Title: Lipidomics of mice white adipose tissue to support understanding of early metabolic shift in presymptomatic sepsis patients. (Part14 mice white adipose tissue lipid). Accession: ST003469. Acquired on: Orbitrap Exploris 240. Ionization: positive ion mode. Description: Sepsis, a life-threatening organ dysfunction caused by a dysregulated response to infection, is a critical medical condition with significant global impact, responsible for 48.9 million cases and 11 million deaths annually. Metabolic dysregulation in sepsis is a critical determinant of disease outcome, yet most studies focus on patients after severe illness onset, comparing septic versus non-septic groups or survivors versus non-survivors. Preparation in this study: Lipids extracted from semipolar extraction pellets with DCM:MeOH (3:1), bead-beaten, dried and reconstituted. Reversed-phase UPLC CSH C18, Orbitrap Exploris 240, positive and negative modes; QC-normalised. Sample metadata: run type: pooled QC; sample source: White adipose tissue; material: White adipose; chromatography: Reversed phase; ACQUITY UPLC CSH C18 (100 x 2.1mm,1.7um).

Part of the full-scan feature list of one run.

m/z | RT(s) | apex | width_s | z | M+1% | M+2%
1105.173 | 701 | 1.4e6 | 17 | 1 | 99 | -
1148.306 | 701 | 1.2e6 | 13 | 1 | 113 | 110
665.512 | 701 | 9.7e5 | 11 | 1 | 57 | -
1160.233 | 701 | 7.1e5 | 14 | 1 | 109 | 99
794.569 | 701 | 6.3e5 | 12 | - | - | -
1100.266 | 702 | 4.6e6 | 16 | 1 | 103 | 101
1072.234 | 704 | 4.3e6 | 17 | - | - | -
1074.233 | 704 | 4.2e6 | 15 | - | - | -
1076.227 | 704 | 1.4e6 | 14 | 1 | 39 | -
1087.250 | 704 | 1.7e6 | 18 | 1 | 89 | 62
770.569 | 704 | 1.2e6 | 12 | 1 | 51 | 17
1151.304 | 704 | 9.5e5 | 14 | - | - | -
1073.236 | 706 | 4.1e6 | 15 | - | - | -
1075.232 | 706 | 2.4e6 | 15 | - | - | -
1118.222 | 706 | 8.6e5 | 14 | 1 | 101 | 108
1090.247 | 706 | 6.4e5 | 18 | - | - | -
1086.249 | 707 | 1.6e6 | 18 | - | - | -
1065.134 | 707 | 6.6e5 | 19 | 1 | 91 | 100
622.541 | 708 | 1.3e6 | 12 | 1 | 45 | 9
627.496 | 708 | 6.7e5 | 12 | 1 | 56 | -
684.557 | 708 | 1.2e6 | 14 | - | - | -
689.512 | 709 | 6.4e5 | 13 | - | - | -
960.361 | 710 | 1.6e6 | 11 | 1 | 93 | 78
685.560 | 712 | 6.4e5 | 14 | - | - | -
1134.255 | 713 | 2.8e6 | 12 | 1 | 102 | 109
838.632 | 713 | 2.0e6 | 12 | 1 | 60 | -
1190.316 | 713 | 1.4e6 | 11 | 1 | 108 | 105
1163.290 | 713 | 1.1e6 | 10 | 1 | 89 | 67
1162.291 | 713 | 8.4e5 | 10 | - | - | -
1132.330 | 717 | 1.0e6 | 12 | 1 | 106 | 94
1076.273 | 718 | 1.4e6 | 13 | 1 | 101 | 102
759.638 | 718 | 4.0e6 | 14 | 1 | 46 | 13
772.621 | 718 | 7.0e5 | 17 | - | - | -
788.269 | 719 | 4.3e6 | 10 | 1 | 76 | 59
728.230 | 720 | 1.9e6 | 12 | 1 | 70 | 51
728.559 | 721 | 1.2e6 | 15 | 1 | 46 | -
785.653 | 721 | 9.6e5 | 14 | 1 | 49 | -
778.575 | 721 | 7.3e5 | 12 | 1 | 49 | -
1040.297 | 723 | 3.0e6 | 13 | 1 | 99 | 90
1026.282 | 723 | 4.0e6 | 12 | 1 | 93 | 88
1005.167 | 723 | 3.8e6 | 12 | - | - | -
950.201 | 723 | 1.4e6 | 10 | 1 | 92 | 55
608.525 | 723 | 9.3e5 | 11 | 1 | 40 | -
1011.250 | 723 | 7.3e5 | 11 | - | - | -
1015.267 | 724 | 5.0e6 | 14 | 1 | 57 | 25
1006.167 | 725 | 3.6e6 | 11 | 1 | 98 | -
991.183 | 725 | 1.6e6 | 10 | 1 | 66 | 38
949.199 | 725 | 1.4e6 | 11 | - | - | -
990.188 | 725 | 1.2e6 | 11 | - | - | -
763.604 | 726 | 3.1e6 | 15 | - | - | -
1014.267 | 727 | 8.5e6 | 14 | - | - | -
1009.165 | 727 | 1.6e6 | 17 | - | - | -
762.601 | 728 | 7.2e6 | 14 | - | - | -
712.289 | 728 | 9.2e5 | 10 | - | - | -
764.608 | 728 | 8.5e5 | 14 | - | - | -
964.301 | 729 | 8.4e5 | 12 | 1 | 97 | -
936.270 | 729 | 1.2e6 | 10 | 1 | 86 | 86
1076.227 | 729 | 9.7e5 | 10 | 1 | 54 | -
1100.266 | 731 | 5.8e6 | 12 | 1 | 98 | -
1104.264 | 731 | 2.0e6 | 12 | - | - | -
1086.250 | 731 | 1.5e6 | 12 | 1 | 94 | 96
1072.234 | 732 | 3.1e6 | 12 | 1 | 97 | 92
1010.166 | 732 | 1.1e6 | 15 | 1 | 75 | -
1102.266 | 733 | 5.6e6 | 12 | 1 | 67 | -
1149.308 | 733 | 1.1e6 | 14 | 1 | 102 | -
1105.264 | 733 | 9.6e5 | 13 | - | - | -
1089.249 | 733 | 9.2e5 | 12 | 1 | 57 | -
744.261 | 733 | 7.3e5 | 15 | - | - | -
690.198 | 733 | 6.5e5 | 10 | 1 | 26 | -
1199.220 | 733 | 6.5e5 | 18 | 1 | 53 | -
740.266 | 734 | 3.4e6 | 11 | 1 | 71 | 59
611.222 | 734 | 2.5e6 | 12 | - | - | -
1134.254 | 735 | 6.2e6 | 12 | 1 | 105 | 102
1148.308 | 735 | 1.0e6 | 14 | - | - | -
612.219 | 736 | 1.5e6 | 13 | 1 | 47 | 21
610.221 | 736 | 4.0e6 | 12 | - | - | -
1190.316 | 737 | 2.3e6 | 14 | 1 | 107 | -
1162.285 | 737 | 1.7e6 | 11 | 1 | 108 | -
622.221 | 739 | 7.4e5 | 11 | 1 | 49 | 42
834.259 | 743 | 2.7e6 | 14 | 1 | 82 | 66
702.568 | 744 | 1.0e6 | 13 | 1 | 52 | -
589.480 | 745 | 2.9e6 | 9 | 1 | 38 | -
584.525 | 746 | 3.0e6 | 11 | 1 | 34 | -
1010.327 | 746 | 2.0e6 | 10 | 1 | 88 | 92
605.454 | 748 | 1.6e6 | 11 | 1 | 40 | -
728.558 | 748 | 1.4e6 | 11 | 1 | 54 | -
935.348 | 749 | 4.3e6 | 12 | - | - | -
938.285 | 749 | 4.1e6 | 11 | 1 | 89 | 85
203.081 | 749 | 8.1e5 | 13 | - | - | -
357.067 | 749 | 8.0e5 | 11 | - | - | -
819.213 | 749 | 6.5e5 | 10 | - | - | -
1100.266 | 750 | 6.5e6 | 11 | - | - | -
811.669 | 750 | 6.3e6 | 12 | 1 | 44 | 17
1102.267 | 750 | 5.5e6 | 12 | - | - | -
815.213 | 750 | 4.4e6 | 12 | 1 | 77 | 69
937.346 | 750 | 2.3e6 | 11 | - | - | -
1066.138 | 750 | 8.0e5 | 9 | - | - | -
1089.251 | 750 | 7.6e5 | 12 | - | - | -
300.062 | 750 | 7.2e5 | 9 | - | - | -
894.389 | 750 | 2.4e6 | 10 | - | - | -
359.028 | 750 | 2.3e6 | 12 | 1 | 39 | -
1072.235 | 750 | 2.3e6 | 12 | - | - | -
203.086 | 750 | 2.1e6 | 10 | - | - | -
1074.232 | 750 | 2.0e6 | 12 | 1 | 81 | 36
919.309 | 750 | 1.9e6 | 11 | - | - | -
810.596 | 750 | 1.8e6 | 13 | - | - | -
906.314 | 750 | 1.1e6 | 12 | - | - | -
1028.178 | 750 | 1.0e6 | 10 | 1 | 100 | 78
223.078 | 750 | 9.9e5 | 11 | - | - | -
634.541 | 750 | 9.1e5 | 12 | - | - | -
225.043 | 750 | 8.9e5 | 11 | - | - | -
415.037 | 750 | 8.2e5 | 11 | - | - | -
223.328 | 750 | 7.7e5 | 10 | - | - | -
878.275 | 750 | 7.2e5 | 9 | - | - | -
202.078 | 751 | 8.6e6 | 12 | - | - | -
894.205 | 751 | 2.6e6 | 11 | - | - | -
285.010 | 751 | 1.5e6 | 10 | - | - | -
1086.247 | 751 | 1.2e6 | 11 | - | - | -
281.051 | 751 | 6.7e5 | 14 | - | - | -
790.623 | 752 | 8.2e6 | 14 | 1 | 23 | -
355.070 | 752 | 3.8e6 | 11 | 1 | 39 | -
268.978 | 752 | 1.7e6 | 10 | - | - | -
938.342 | 752 | 1.3e6 | 10 | - | - | -
777.233 | 752 | 1.2e6 | 75 | - | - | -
672.261 | 752 | 8.7e5 | 10 | - | - | -
918.312 | 752 | 8.0e5 | 8 | - | - | -
943.302 | 752 | 7.8e5 | 12 | - | - | -
832.241 | 752 | 7.2e5 | 11 | 1 | 68 | -
934.346 | 752 | 5.8e6 | 10 | - | - | -
951.359 | 752 | 4.9e6 | 11 | 1 | 56 | 27
892.414 | 752 | 4.4e6 | 11 | 1 | 83 | 75
893.390 | 752 | 2.4e6 | 10 | - | - | -
916.230 | 752 | 1.0e6 | 11 | 1 | 58 | -
429.089 | 752 | 9.3e5 | 12 | - | - | -
308.026 | 752 | 9.3e5 | 8 | - | - | -
877.275 | 752 | 8.5e5 | 9 | - | - | -
1101.267 | 753 | 5.6e6 | 13 | - | - | -
1103.265 | 753 | 4.1e6 | 11 | 1 | 62 | 28
299.062 | 753 | 3.4e6 | 12 | - | - | -
785.655 | 753 | 1.8e6 | 14 | 1 | 62 | -
1087.250 | 753 | 1.3e6 | 11 | 1 | 91 | -
445.120 | 753 | 1.0e6 | 10 | 1 | 43 | -
811.601 | 753 | 8.3e5 | 10 | - | - | -
223.578 | 753 | 7.1e5 | 10 | - | - | -
936.345 | 754 | 3.8e6 | 12 | - | - | -
893.207 | 754 | 3.4e6 | 12 | - | - | -
1073.238 | 754 | 2.1e6 | 12 | - | - | -
933.324 | 754 | 2.0e6 | 12 | - | - | -
907.314 | 754 | 1.2e6 | 10 | - | - | -
926.324 | 754 | 8.7e5 | 8 | - | - | -
1065.137 | 754 | 8.0e5 | 11 | - | - | -
879.272 | 754 | 6.7e5 | 10 | - | - | -
914.233 | 754 | 2.3e6 | 14 | 1 | 81 | -
776.232 | 756 | 1.1e6 | 78 | - | - | -
964.302 | 758 | 5.9e6 | 11 | 1 | 85 | 80
778.230 | 758 | 6.5e5 | 81 | - | - | -
686.572 | 759 | 7.3e5 | 11 | 1 | 51 | -
661.480 | 761 | 1.5e6 | 10 | 1 | 50 | -
656.525 | 762 | 2.8e6 | 10 | 1 | 46 | 13
1017.266 | 762 | 2.3e6 | 14 | 1 | 38 | -
1011.252 | 762 | 1.8e6 | 14 | - | - | -
1010.253 | 762 | 1.4e6 | 15 | - | - | -
684.556 | 762 | 7.8e5 | 8 | 1 | 32 | -
677.454 | 763 | 1.4e6 | 12 | - | - | -
1026.283 | 764 | 6.8e6 | 13 | 1 | 95 | 86
1044.298 | 764 | 6.7e6 | 12 | 1 | 47 | -
1016.266 | 764 | 4.7e6 | 14 | - | - | -
990.187 | 764 | 1.8e6 | 11 | - | - | -
991.185 | 765 | 2.3e6 | 11 | 1 | 70 | 39
660.556 | 765 | 1.9e6 | 14 | 1 | 43 | -
949.199 | 765 | 9.5e5 | 14 | - | - | -
681.485 | 765 | 7.2e5 | 18 | 1 | 38 | -
796.585 | 767 | 1.8e6 | 12 | 1 | 48 | 23
1046.296 | 767 | 1.3e6 | 12 | - | - | -
846.310 | 768 | 7.5e5 | 12 | - | - | -
615.496 | 768 | 4.6e6 | 12 | 1 | 37 | 12
991.239 | 768 | 9.7e5 | 15 | - | - | -
665.510 | 768 | 7.4e5 | 16 | - | - | -
631.470 | 769 | 2.5e6 | 12 | 1 | 42 | 12
950.201 | 769 | 7.1e5 | 14 | - | - | -
951.200 | 770 | 7.5e5 | 12 | 1 | 50 | -
566.551 | 771 | 6.6e5 | 11 | 1 | 42 | -
638.572 | 772 | 8.2e5 | 8 | - | - | -
668.263 | 774 | 2.2e6 | 12 | 1 | 64 | 40
1005.167 | 781 | 4.2e6 | 7 | 1 | 92 | 93
989.186 | 781 | 2.0e6 | 6 | - | - | -
991.185 | 782 | 3.6e6 | 7 | 1 | 58 | 40
990.190 | 782 | 3.1e6 | 7 | - | - | -
1010.326 | 782 | 1.5e6 | 18 | 1 | 89 | 64
676.552 | 782 | 6.7e5 | 11 | 1 | 43 | -
877.161 | 782 | 1.6e6 | 8 | 1 | 85 | 97
1065.133 | 782 | 1.0e6 | 6 | 1 | 104 | 88
1050.152 | 782 | 6.3e5 | 3 | - | - | -
968.210 | 783 | 5.1e6 | 8 | 1 | 93 | 58
1072.234 | 783 | 3.6e6 | 7 | 1 | 102 | 96
1051.153 | 783 | 8.9e5 | 5 | 1 | 88 | 53
967.211 | 784 | 4.1e6 | 8 | - | - | -
990.238 | 784 | 3.9e6 | 8 | 1 | 24 | -
1086.249 | 784 | 2.3e6 | 8 | 1 | 101 | 104
1152.305 | 784 | 6.7e5 | 7 | - | - | -
